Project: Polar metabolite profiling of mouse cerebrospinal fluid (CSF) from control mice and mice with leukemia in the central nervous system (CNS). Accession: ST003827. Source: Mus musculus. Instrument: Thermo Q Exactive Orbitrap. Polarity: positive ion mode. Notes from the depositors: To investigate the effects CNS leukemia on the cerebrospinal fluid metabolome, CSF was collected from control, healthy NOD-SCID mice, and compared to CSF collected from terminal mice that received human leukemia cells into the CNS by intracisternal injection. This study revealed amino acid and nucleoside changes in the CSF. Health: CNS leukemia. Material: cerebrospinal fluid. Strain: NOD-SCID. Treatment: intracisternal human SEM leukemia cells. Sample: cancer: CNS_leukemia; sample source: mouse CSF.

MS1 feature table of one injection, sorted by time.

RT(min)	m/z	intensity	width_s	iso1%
17.40	772.283	3.6e5	25	-
17.40	514.832	3.6e5	33	-
17.40	72.758	3.3e5	38	-
17.40	844.723	3.2e5	29	-
17.40	85.076	2.2e5	68	-
17.40	80.084	1.9e5	21	-
17.42	968.774	1.7e6	32	-
17.42	751.772	1.4e6	22	-
17.42	910.721	1.3e6	30	-
17.42	623.827	1.3e6	24	-
17.42	801.813	9.6e5	11	32
17.42	128.963	9.3e5	27	-
17.42	717.831	9.1e5	30	-
17.42	837.727	8.8e5	22	-
17.42	274.925	8.5e5	10	-
17.42	865.284	7.6e5	19	-
17.42	442.900	7.3e5	35	-
17.42	792.293	7.3e5	24	-
17.42	317.915	6.1e5	30	-
17.42	845.274	5.7e5	27	-
17.42	616.813	5.6e5	27	-
17.42	803.784	5.5e5	8	-
17.42	510.850	5.3e5	33	-
17.42	128.966	4.6e5	40	-
17.42	274.889	4.4e5	27	-
17.42	929.257	3.9e5	14	152
17.42	976.665	3.6e5	19	-
17.42	898.256	3.5e5	27	-
17.42	162.997	3.4e5	35	-
17.42	70.754	3.3e5	33	-
17.42	806.760	3.1e5	24	-
17.42	70.315	2.8e5	35	-
17.42	100.751	2.5e5	35	-
17.42	128.932	2.4e5	17	-
17.42	84.531	1.5e5	22	-
17.45	862.809	8.0e5	30	-
17.45	572.849	7.4e5	25	-
17.45	887.766	4.4e5	14	-
17.45	896.785	4.2e5	30	-
17.45	770.812	3.5e5	25	-
17.45	699.767	3.3e5	25	-
17.45	171.076	2.0e5	13	-
17.48	168.953	5.3e5	43	-
17.48	144.065	3.6e5	17	-
17.48	604.319	2.1e5	10	-
17.50	425.866	1.6e6	36	-
17.50	320.903	8.5e5	33	-
17.50	142.967	4.3e5	38	-
17.53	528.886	5.1e5	25	-
17.53	757.787	4.6e5	14	-
17.53	872.768	4.4e5	14	-
17.53	883.760	3.9e5	16	-
17.53	916.734	3.8e5	11	-
17.53	693.814	3.4e5	16	-
17.53	852.759	3.4e5	19	-
17.53	423.879	3.2e5	35	-
17.53	925.752	2.3e5	14	-
17.53	504.809	2.3e5	22	-
17.53	398.872	2.1e5	24	-
17.55	546.802	1.2e6	21	-
17.55	788.787	6.9e5	16	-
17.55	830.778	6.3e5	17	-
17.55	841.768	6.2e5	14	-
17.55	799.778	6.1e5	11	-
17.55	819.788	5.4e5	16	-
17.55	914.760	4.5e5	11	-
17.55	735.806	4.1e5	14	-
17.55	704.805	3.8e5	13	-
17.55	684.796	3.5e5	11	-
17.55	905.742	3.0e5	16	-
17.55	850.787	2.9e5	10	-
17.55	662.814	2.9e5	11	-
17.55	209.942	2.7e5	16	-
17.55	620.822	2.6e5	14	-
17.55	589.823	2.5e5	11	-
17.55	869.765	2.0e5	16	-
17.58	652.765	8.9e5	19	-
17.58	777.796	4.7e5	17	-
17.58	673.805	3.5e5	17	-
17.58	235.011	2.5e5	24	-
17.58	463.823	2.0e5	19	-
17.61	861.778	4.0e5	19	-
17.61	903.769	3.8e5	13	-
17.61	984.747	2.8e5	11	-
17.61	808.797	2.6e5	11	-
17.61	766.806	2.4e5	16	-
17.61	651.823	2.3e5	21	-
17.63	692.783	1.3e6	16	-
17.63	674.746	1.3e6	17	-
17.63	128.993	1.1e6	27	-
17.63	714.765	1.0e6	16	-
17.63	780.711	8.2e5	14	-
17.63	922.747	7.0e5	13	-
17.63	736.748	6.6e5	17	-
17.63	820.730	5.8e5	16	-
17.63	715.796	4.6e5	16	-
17.63	776.764	4.3e5	19	-
17.63	768.777	3.8e5	21	-
17.63	821.760	3.7e5	17	-
17.63	860.746	3.3e5	11	-
17.63	726.787	3.3e5	16	-
17.63	464.818	3.2e5	24	-
17.63	779.769	2.8e5	13	-
17.63	292.907	2.3e5	32	-
17.63	854.735	1.9e5	21	-
17.66	440.837	2.2e6	22	-
17.66	524.820	1.6e6	22	-
17.66	608.801	1.4e6	19	-
17.66	670.801	1.3e6	21	-
17.66	630.783	1.2e6	19	-
17.66	648.819	1.0e6	21	-
17.66	732.802	8.7e5	21	-
17.66	754.783	7.8e5	17	-
17.66	798.747	7.2e5	14	-
17.66	838.765	5.8e5	22	-
17.66	900.766	5.3e5	19	-
17.66	746.796	5.3e5	16	-
17.66	758.727	4.1e5	16	-
17.66	714.738	4.0e5	16	-
17.66	810.769	3.8e5	11	-
17.66	626.837	3.2e5	18	-
17.66	737.779	3.1e5	10	-
17.66	695.787	3.1e5	16	-
17.66	642.806	3.1e5	16	-
17.66	664.791	3.0e5	18	-
17.66	708.755	2.5e5	21	-
17.66	128.972	2.0e5	10	-
17.66	226.910	1.3e5	19	-
17.69	502.837	1.7e6	21	10
17.69	224.912	1.7e6	21	-
17.69	586.820	1.3e6	21	-
17.69	608.775	1.2e6	21	-
17.69	542.856	1.2e6	21	-
17.69	564.838	1.1e6	21	-
17.69	436.840	9.6e5	21	-
17.69	816.784	6.2e5	19	-
17.69	128.994	5.9e5	11	-
17.69	842.710	4.9e5	16	-
17.69	398.845	3.9e5	19	-
17.69	710.819	3.3e5	24	-
17.69	770.755	2.5e5	11	-
17.69	624.749	2.1e5	16	-
17.69	730.739	1.6e5	16	-
17.71	480.856	1.4e6	22	-
17.71	330.876	1.2e6	21	-
17.71	540.793	2.2e5	19	-
17.71	562.775	2.1e5	16	-
17.71	442.836	2.0e5	16	-
17.71	370.868	1.8e5	13	-
17.71	752.721	1.7e5	11	-
17.71	374.891	1.3e5	16	-
17.74	396.873	8.9e5	24	-
17.74	228.909	5.5e5	21	-
17.74	434.829	4.0e5	18	-
17.74	374.866	3.7e5	19	-
17.74	686.774	2.7e5	21	-
17.74	794.801	2.5e5	14	-
17.74	646.756	2.4e5	14	-
17.74	420.854	2.2e5	16	-
17.74	194.114	2.2e5	18	-
17.74	484.894	2.1e5	16	-
17.74	624.774	1.8e5	16	-
17.77	312.891	1.1e6	24	-
17.77	478.793	8.0e5	18	-
17.77	268.863	2.9e5	21	-
17.77	308.856	2.7e5	16	-
17.77	144.932	2.6e5	18	-
17.77	518.811	2.6e5	21	-
17.77	440.942	2.5e5	16	-
17.77	602.793	2.2e5	19	-
17.77	580.811	2.2e5	18	-
17.77	298.921	1.8e5	8	-
17.77	358.880	1.3e5	11	-
17.77	206.943	1.2e5	19	-
17.79	268.901	1.2e6	22	-
17.79	412.821	8.0e5	19	-
17.79	350.847	6.3e5	18	-
17.79	186.918	6.2e5	21	-
17.79	584.757	3.9e5	21	-
17.79	228.006	3.2e5	22	-
17.79	336.871	3.2e5	24	-
17.79	496.829	2.4e5	18	-
17.79	378.878	1.7e5	13	-
17.79	428.795	1.4e5	11	-
17.82	266.865	2.0e6	19	-
17.82	306.857	1.7e6	19	-
17.82	372.829	1.2e6	19	-
17.82	144.065	3.9e5	11	-
17.82	518.786	3.6e5	21	-
17.82	456.811	3.2e5	22	-
17.82	80.954	2.8e5	26	-
17.82	202.921	1.9e5	14	-
17.82	412.847	1.9e5	13	-
17.85	200.894	9.2e5	19	-
17.85	144.921	3.3e5	21	-
17.85	282.839	1.9e5	16	-
17.85	240.886	1.4e5	10	-
17.85	388.802	1.3e5	11	-
17.87	162.899	6.9e5	19	-
17.87	328.865	1.8e5	14	-
17.87	202.892	1.2e5	18	-
17.90	180.964	3.1e5	32	-
17.90	176.875	2.6e5	18	-
17.90	252.048	2.1e5	40	-
17.90	322.831	1.7e5	15	-
17.93	115.123	1.9e6	16	-
17.93	141.138	8.4e5	100	-
17.93	94.929	4.9e5	27	-
17.93	140.971	4.3e5	31	-
17.95	83.060	1.5e6	147	-
17.95	243.980	2.6e5	18	-
17.98	186.196	2.0e5	139	-
17.98	156.042	1.2e5	18	-
18.01	221.110	3.7e5	16	16
18.01	109.076	2.4e5	16	-
18.04	144.065	4.9e5	13	-
18.04	134.081	3.4e5	64	-
18.04	184.108	2.6e5	18	-
18.04	190.097	1.4e5	75	-
18.09	210.089	1.3e5	23	-
18.12	144.065	4.3e5	10	-
18.12	332.161	1.6e5	39	-
18.12	421.172	1.5e5	31	-
18.12	429.239	1.3e5	28	-
18.15	132.077	1.3e5	28	-
18.58	292.907	1.6e5	61	-
18.69	144.065	4.7e5	118	-
18.69	202.068	2.0e5	67	-
18.72	405.199	1.4e5	141	-
18.88	115.123	2.3e6	82	-
18.91	207.073	3.0e5	118	-
19.07	440.942	2.4e5	11	-
19.07	249.107	1.2e5	16	-
19.43	115.123	2.1e6	93	-
19.43	132.077	2.0e5	15	-
19.43	440.942	1.2e5	20	-
19.68	175.119	3.8e5	7	-
19.68	185.127	2.3e5	7	-
19.73	114.066	1.1e6	8	-
19.73	203.102	3.7e5	11	-
19.73	251.102	2.4e5	8	-
19.73	187.107	2.3e5	10	-
19.73	327.116	2.3e5	5	-
19.73	440.942	2.3e5	8	-
19.73	147.076	2.2e5	8	-
19.73	267.095	1.9e5	8	-
19.73	189.087	1.8e5	8	-
19.73	231.097	1.7e5	10	-
19.73	287.123	1.6e5	8	-
19.73	445.977	1.5e5	8	-
19.73	249.108	1.4e5	7	-
20.08	128.953	1.7e6	25	-
20.22	212.105	1.7e5	125	-
